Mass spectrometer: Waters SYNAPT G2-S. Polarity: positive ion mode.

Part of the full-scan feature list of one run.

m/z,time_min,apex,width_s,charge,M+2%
269.081,0.57,4.2e4,4,-,-
287.091,0.57,1.9e4,6,1,-
663.452,0.57,7.1e3,4,1,-
271.060,0.59,5.7e5,3,1,-
232.135,0.59,9.8e3,3,-,-
315.086,0.59,4.9e3,5,-,-
293.041,0.59,4.5e3,5,-,-
274.077,0.59,3.9e3,3,-,-
209.153,0.59,3.7e3,7,-,-
191.143,0.59,2.9e3,9,-,-
216.138,0.61,4.3e5,4,-,-
201.115,0.61,1.1e5,7,-,-
202.122,0.61,5.1e4,4,1,-
339.053,0.61,2.5e4,4,1,-
173.083,0.61,2.0e4,3,-,-
172.076,0.61,1.6e4,4,-,-
186.091,0.61,1.1e4,3,-,-
241.049,0.61,1.0e4,3,-,-
188.107,0.61,8.1e3,7,-,-
204.138,0.61,5.6e3,4,1,-
167.107,0.61,5.0e3,3,-,-
214.122,0.61,4.3e3,4,-,-
157.089,0.61,4.2e3,7,-,-
139.039,0.61,4.0e3,4,-,-
373.106,0.61,3.2e3,3,-,-
229.016,0.61,2.7e3,3,-,-
144.084,0.63,1.3e5,3,1,-
313.070,0.63,5.9e4,4,-,-
285.075,0.63,4.1e4,5,1,-
225.054,0.63,8.2e3,4,-,-
432.073,0.63,4.2e3,3,-,-
119.086,0.63,3.7e3,6,-,-
255.065,0.64,7.0e5,4,1,-
234.149,0.64,2.2e5,4,1,1
323.058,0.64,4.9e4,4,-,-
123.044,0.64,3.5e4,4,1,-
243.101,0.64,3.4e4,3,-,-
190.123,0.64,3.2e4,4,1,-
133.065,0.64,1.1e4,4,-,-
107.049,0.64,9.8e3,4,-,-
